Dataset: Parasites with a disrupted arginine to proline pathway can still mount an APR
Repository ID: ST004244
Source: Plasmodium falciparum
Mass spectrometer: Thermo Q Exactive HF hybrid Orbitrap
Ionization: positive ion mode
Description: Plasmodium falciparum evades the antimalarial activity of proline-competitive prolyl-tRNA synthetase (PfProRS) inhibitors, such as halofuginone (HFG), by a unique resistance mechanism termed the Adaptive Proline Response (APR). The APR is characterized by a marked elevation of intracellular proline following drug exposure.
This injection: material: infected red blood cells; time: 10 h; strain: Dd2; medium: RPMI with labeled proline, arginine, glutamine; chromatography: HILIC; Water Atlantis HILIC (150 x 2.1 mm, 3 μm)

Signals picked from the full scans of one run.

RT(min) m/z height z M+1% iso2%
10.71 158.027 2.3e6 - - -
10.72 72.081 1.3e6 - - -
10.72 160.181 6.0e5 - - -
10.73 100.075 3.4e6 - - -
10.73 118.065 7.4e5 - - -
10.73 84.081 4.2e5 1 7 -
10.73 141.000 9.8e5 - - -
10.74 158.027 2.5e6 - - -
10.75 187.225 1.6e6 - - -
10.75 163.133 1.1e6 - - -
10.75 160.181 8.7e5 - - -
10.75 130.159 8.4e5 - - -
10.75 167.013 7.6e5 - - -
10.76 102.128 4.7e5 - - -
10.77 144.982 5.3e5 - - -
10.77 100.075 3.4e6 - - -
10.77 125.986 2.1e6 - - -
10.77 112.112 1.9e6 - - -
10.77 147.162 1.4e6 - - -
10.78 100.075 3.3e6 - - -
10.78 74.096 1.6e6 - - -
10.78 187.225 1.5e6 - - -
10.78 130.159 8.1e5 - - -
10.78 216.085 1.8e6 - - -
10.78 141.000 9.7e5 - - -
10.78 231.116 9.3e5 - - -
10.78 84.960 7.4e5 - - -
10.78 118.065 7.4e5 - - -
10.79 125.986 1.8e6 - - -
10.79 118.086 1.1e6 - - -
10.80 112.112 1.5e6 - - -
10.80 118.086 1.4e6 - - -
10.80 147.162 1.2e6 - - -
10.80 125.986 1.7e6 - - -
10.80 74.096 1.5e6 - - -
10.80 102.128 4.6e5 - - -
10.81 118.065 7.2e5 - - -
10.81 163.133 1.0e6 - - -
10.81 124.087 5.5e5 - - -
10.81 141.958 3.9e5 - - -
10.82 102.128 4.3e5 - - -
10.83 118.086 1.3e6 - - -
10.84 74.096 1.7e6 - - -
10.84 112.112 1.6e6 - - -
10.84 167.013 7.5e5 - - -
10.84 124.087 5.9e5 - - -
10.85 118.065 7.5e5 - - -
10.85 100.075 3.6e6 - - -
10.85 141.000 9.8e5 - - -
10.86 130.159 7.8e5 - - -
10.86 74.096 1.5e6 - - -
10.86 146.162 7.9e5 1 7 -
10.87 118.086 1.3e6 - - -
10.87 172.133 8.5e5 - - -
10.87 130.159 8.3e5 - - -
10.87 160.181 5.4e5 - - -
10.87 102.128 4.8e5 - - -
10.88 125.986 1.7e6 - - -
10.88 74.096 1.5e6 - - -
10.88 147.162 1.2e6 - - -
10.88 167.013 8.0e5 - - -
10.88 163.133 1.1e6 - - -
10.88 124.087 6.0e5 - - -
10.88 144.982 4.8e5 - - -
10.89 100.075 3.2e6 - - -
10.89 172.133 7.6e5 - - -
10.89 167.013 7.3e5 - - -
10.89 125.986 1.6e6 - - -
10.90 100.075 3.2e6 - - -
10.90 102.128 4.7e5 - - -
10.91 147.162 1.0e6 - - -
10.91 141.000 8.5e5 - - -
10.91 172.133 7.1e5 - - -
10.92 187.225 1.3e6 - - -
10.93 125.986 1.7e6 - - -
10.93 74.096 1.5e6 - - -
10.93 144.982 4.8e5 - - -
10.94 158.027 2.9e6 - - -
10.94 141.000 1.0e6 - - -
10.94 172.133 7.9e5 - - -
10.94 118.086 1.3e6 - - -
10.94 167.013 6.4e5 - - -
10.95 194.154 3.9e5 - - -
10.95 216.085 1.7e6 - - -
10.95 144.982 4.4e5 - - -
10.96 118.086 1.2e6 - - -
10.96 100.075 3.5e6 - - -
10.96 199.188 7.3e5 1 6 -
10.96 167.013 6.7e5 - - -
10.98 141.000 9.6e5 - - -
10.98 130.159 6.8e5 - - -
10.98 84.960 7.0e5 - - -
10.98 118.065 6.6e5 - - -
10.99 112.112 1.3e6 - - -
10.99 141.958 5.7e5 - - -
10.99 125.986 1.7e6 - - -
10.99 147.162 9.8e5 - - -
10.99 118.065 7.3e5 - - -
10.99 100.075 3.5e6 - - -
10.99 158.027 2.8e6 - - -
10.99 118.086 1.3e6 - - -
11.01 163.133 1.1e6 - - -
11.01 246.181 8.5e5 - - -
11.01 124.087 5.9e5 - - -
11.01 125.986 1.8e6 - - -
11.01 187.225 1.6e6 - - -
11.01 118.086 1.3e6 - - -
11.01 72.081 9.1e5 - - -
11.01 130.159 7.8e5 - - -
11.02 74.096 1.6e6 - - -
11.02 112.112 1.4e6 - - -
11.02 172.133 8.0e5 - - -
11.02 160.181 4.6e5 - - -
11.02 187.225 1.5e6 - - -
11.02 144.982 4.7e5 - - -
11.04 167.013 6.9e5 - - -
11.05 158.027 2.3e6 - - -
11.05 118.065 7.6e5 - - -
11.05 196.169 3.6e6 - - -
11.06 160.181 4.5e5 - - -
11.06 158.027 2.8e6 - - -
11.06 147.162 9.7e5 - - -
11.06 141.000 9.2e5 - - -
11.06 84.960 6.7e5 - - -
11.06 74.096 1.5e6 - - -
11.06 163.133 1.1e6 - - -
11.06 167.013 8.1e5 - - -
11.06 172.133 7.9e5 - - -
11.06 130.159 7.8e5 - - -
11.06 144.982 4.4e5 - - -
11.07 124.087 6.3e5 - - -
11.09 163.133 1.2e6 - - -
11.09 72.081 8.5e5 - - -
11.10 144.982 4.9e5 - - -
11.11 187.225 1.5e6 - - -
11.11 74.096 1.4e6 - - -
11.11 84.960 6.6e5 - - -
11.11 214.093 5.1e5 - - -
11.12 100.075 3.0e6 - - -
11.12 74.096 1.5e6 - - -
11.12 72.081 8.5e5 - - -
11.13 125.986 1.9e6 - - -
11.13 147.162 8.4e5 - - -
11.13 167.013 8.0e5 - - -
11.13 187.225 1.4e6 - - -
11.13 172.133 8.4e5 - - -
11.14 242.641 3.6e6 1 4 -
11.14 112.112 1.3e6 - - -
11.14 118.065 7.6e5 - - -
11.14 100.076 3.2e6 - - -
11.14 182.985 4.5e5 - - -
11.16 129.139 3.8e6 - - -
11.16 243.143 9.0e5 - - -
11.16 147.162 9.8e5 - - -
11.16 130.159 8.1e5 - - -
11.16 74.096 1.5e6 - - -
11.16 112.112 1.3e6 - - -
11.16 172.133 8.7e5 - - -
11.16 124.087 6.2e5 - - -
11.17 167.013 8.0e5 - - -
11.17 158.027 2.8e6 - - -
11.17 84.960 7.2e5 - - -
11.18 141.000 9.5e5 - - -
11.18 118.065 7.7e5 - - -
11.18 100.075 3.5e6 - - -
11.18 141.958 5.9e5 - - -
11.19 185.076 4.2e5 - - -
11.20 112.112 1.2e6 - - -
11.21 279.093 1.5e6 - - -
11.21 172.133 9.0e5 - - -
11.21 124.087 5.5e5 - - -
11.21 187.225 1.6e6 - - -
11.21 74.096 1.5e6 - - -
11.21 163.133 1.2e6 - - -
11.21 147.162 8.6e5 - - -
11.24 125.986 1.8e6 - - -
11.24 74.096 1.4e6 - - -
11.24 118.086 1.3e6 - - -
11.24 112.112 1.2e6 - - -
11.25 184.068 9.2e5 - - -
11.25 72.081 7.7e5 - - -
11.25 141.958 7.0e5 - - -
11.26 199.189 7.1e5 - - -
11.26 216.085 1.7e6 - - -
11.26 141.000 9.4e5 - - -
11.26 147.162 6.9e5 - - -
11.27 74.096 9.8e5 - - -
11.27 125.986 1.6e6 - - -
11.27 118.086 1.3e6 - - -
11.27 72.081 8.1e5 - - -
11.28 184.078 1.6e6 - - -
11.28 182.985 5.7e5 - - -
11.29 184.068 1.3e6 - - -
11.30 118.086 1.2e6 - - -
11.30 196.169 3.7e6 - - -
11.30 125.986 1.7e6 - - -
11.30 329.230 1.4e6 1 15 -
11.30 184.068 1.3e6 - - -
11.30 368.141 9.8e5 - - -
11.31 129.102 1.1e6 1 8 -
